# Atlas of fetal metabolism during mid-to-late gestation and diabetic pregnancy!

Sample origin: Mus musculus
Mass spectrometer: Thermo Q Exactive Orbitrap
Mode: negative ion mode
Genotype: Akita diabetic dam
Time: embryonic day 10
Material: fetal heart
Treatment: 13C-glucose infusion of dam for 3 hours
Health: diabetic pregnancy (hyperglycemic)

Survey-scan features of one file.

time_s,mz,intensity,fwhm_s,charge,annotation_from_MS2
481,166.017,4.7e5,22,-,
481,307.073,3.0e5,15,-,
484,214.048,2.1e6,22,1,
484,104.034,1.3e6,22,1,
484,146.025,5.2e5,15,-,
484,146.038,4.7e5,15,-,
484,146.090,3.0e5,12,-,
487,146.045,6.5e7,15,-,
487,147.048,1.5e7,19,-,
487,148.051,1.2e7,19,1,
487,128.034,2.4e6,22,-,
487,102.055,1.4e6,19,-,
487,134.035,5.5e5,12,-,
487,129.037,4.8e5,19,-,
487,200.055,4.6e5,19,-,
487,130.041,4.3e5,16,-,
487,103.058,4.0e5,19,-,
487,166.028,3.7e5,22,-,
487,74.023,3.1e5,22,-,
490,244.059,1.2e7,22,1,
490,182.058,2.7e6,19,1,
490,110.984,1.4e6,19,-,
490,329.111,1.2e6,19,1,
490,78.958,7.5e5,22,-,
490,122.984,5.3e5,22,-,
490,146.026,4.9e5,16,-,
490,134.046,4.1e5,25,-,
490,225.064,3.2e5,19,-,
490,152.011,3.1e5,19,-,
490,156.029,3.0e5,25,-,
493,146.065,4.5e5,13,1,
496,132.029,2.8e7,13,-,
496,174.040,2.4e7,19,1,
496,130.050,3.8e5,22,1,
499,160.060,1.3e6,19,1,
499,115.002,5.4e5,16,-,
499,88.039,4.4e5,25,-,
499,315.095,3.6e5,19,1,
499,132.013,3.2e5,13,-,
502,133.032,6.7e6,16,-,
502,134.036,3.9e6,22,-,
502,135.039,9.5e5,22,1,
502,131.034,5.0e5,22,1,
505,287.049,4.4e5,16,-,
509,154.011,3.1e5,16,-,
512,147.029,5.7e6,35,-,
512,171.005,9.7e5,19,1,
512,111.007,3.8e5,32,1,
515,191.019,8.6e6,32,1,
515,209.030,3.8e6,29,-,
515,129.018,3.7e6,35,1,
515,166.053,1.0e6,76,-,
515,87.007,5.1e5,35,1,
518,401.057,1.6e6,19,1,
518,419.067,1.2e6,19,1,
518,383.046,8.4e5,19,1,
521,210.028,7.7e6,16,1,
521,117.018,2.1e6,13,1,
521,323.028,9.8e5,19,1,
521,302.533,6.1e5,16,2,
521,192.017,5.9e5,16,-,
521,175.024,3.9e5,49,1,
525,606.073,4.7e6,19,1,
525,361.017,1.1e6,13,1,
525,426.022,9.6e5,22,1,
525,379.028,8.7e5,13,1,
525,609.083,6.1e5,19,1,
525,612.093,5.1e5,19,1,
525,232.010,4.5e5,22,-,
525,364.027,3.3e5,16,-,
525,148.032,3.2e5,38,-,
528,168.990,1.1e6,19,1,
528,298.023,5.5e5,39,1,
528,316.034,4.5e5,25,1,
528,243.027,3.2e5,19,-,
528,172.000,3.1e5,19,-,
534,147.020,3.2e5,9,-,
537,166.013,9.1e5,48,1,
541,140.011,1.0e7,19,1,
541,145.013,4.6e6,19,-,
541,281.031,1.5e6,16,1,
541,101.023,1.1e6,19,-,
541,146.016,9.7e5,19,-,
541,147.020,7.3e5,13,1,
541,161.008,5.5e5,19,1,
541,303.012,5.2e5,16,-,
541,161.993,3.1e5,19,-,
544,229.011,3.6e5,26,1,
544,193.034,3.2e5,20,1,
547,237.988,9.5e5,16,-,
547,179.055,9.4e5,20,1,
547,103.002,8.5e5,16,1,
547,333.059,8.4e5,16,1,
547,182.009,3.9e5,39,1,
550,174.946,4.1e5,72,-,
554,254.913,7.6e5,30,-,
557,133.013,1.6e7,10,-,
557,96.968,9.8e6,17,-,
557,194.946,5.5e6,24,-,
557,292.923,2.3e6,21,-,
557,176.935,1.3e6,27,-,
557,78.958,8.8e5,27,-,
557,259.022,8.4e5,27,1,
557,356.999,4.3e5,24,1,
557,334.879,3.5e5,24,-,
561,134.016,4.7e6,21,1,
561,135.020,2.8e6,21,-,
561,115.002,1.6e6,21,1,
561,445.052,7.3e5,17,1,
561,314.905,4.4e5,27,-,
561,200.985,4.4e5,21,1,
561,412.882,4.2e5,24,-,
561,230.990,3.0e5,17,1,
564,168.990,7.7e5,21,1,
564,216.928,4.3e5,44,-,
567,165.018,6.0e6,21,1,
571,96.968,8.4e6,27,-,
574,189.051,3.6e5,20,1,
578,135.029,5.6e6,31,1,
578,207.014,4.2e6,24,1,
578,565.047,1.8e6,20,1,
578,314.018,8.8e5,20,1,
578,567.053,6.2e5,20,-,
578,568.057,5.9e5,20,1,
578,571.067,5.2e5,20,1,
581,404.013,7.5e5,17,1,
581,139.014,6.4e5,20,-,
581,124.006,6.2e5,20,-,
581,183.004,5.3e5,20,1,
581,152.985,4.0e5,27,-,
584,195.991,2.3e6,20,1,
584,505.987,1.4e6,27,1,
584,152.001,3.5e5,20,-,
584,527.956,3.3e5,27,1,
588,362.050,4.1e5,20,1,
591,175.035,7.0e5,17,-,
591,198.988,3.5e5,20,1,
595,259.022,1.4e6,17,1,
595,265.042,3.1e5,17,-,
601,303.083,9.9e5,17,1,spaglumic acid; C11H16N2O8 [M-H]-
612,289.068,7.3e5,14,1,
615,88.987,1.3e6,11,-,
615,166.053,9.6e5,24,-,
622,88.987,1.1e7,11,1,
622,200.985,8.8e5,27,1,
626,611.143,4.7e6,21,1,
626,200.964,1.1e6,13,1,
626,210.971,9.1e5,17,-,
626,305.068,9.1e5,17,2,
626,633.126,4.8e5,17,1,
626,110.969,4.8e5,21,-,
629,88.987,1.8e7,13,1,
629,96.959,1.5e6,10,-,
629,288.949,9.9e5,17,-,
629,166.974,8.9e5,13,1,
629,186.964,7.6e5,21,-,
629,220.939,3.5e5,13,-,
632,88.987,1.3e7,17,1,
632,208.937,4.0e5,17,-,
632,709.114,3.9e5,21,-,
636,96.959,1.3e7,10,-,
636,138.969,1.7e6,17,1,
636,264.942,4.4e5,14,-,
640,194.927,2.0e7,14,1,
640,216.909,1.7e6,17,-,
640,98.955,6.5e5,17,-,
640,314.876,4.7e5,14,-,
640,336.858,3.2e5,17,-,
646,173.008,2.3e6,21,-,
646,129.018,7.2e5,17,-,
646,174.012,5.9e5,17,-,
646,118.941,5.0e5,28,-,
646,175.015,3.9e5,21,-,
646,174.936,3.4e5,24,-,
653,191.019,1.8e6,14,1,
653,209.008,5.7e5,14,1,
657,136.014,3.4e5,18,1,
660,175.024,7.8e5,18,1,
667,94.979,1.5e6,53,-,
667,183.004,3.6e5,18,1,
667,139.014,3.3e5,18,-,
671,172.957,7.0e5,42,-,
678,117.018,4.7e5,18,1,
681,166.053,1.1e6,73,-,
699,579.026,6.5e5,22,1,
720,166.053,1.1e6,35,-,
727,145.097,1.6e6,20,1,
731,194.905,4.2e5,75,-,
731,140.982,3.0e5,20,1,
734,116.927,4.7e5,75,-,
747,209.008,1.0e6,17,1,
747,320.062,4.5e5,17,1,
754,173.103,2.6e6,27,1,
754,195.085,3.4e5,27,1,
817,94.979,1.2e6,47,-,
821,166.053,1.1e6,94,-,
839,238.891,7.2e5,28,-,
849,318.858,5.7e5,24,-,
867,166.053,1.1e6,97,-,
873,94.992,3.1e5,96,-,
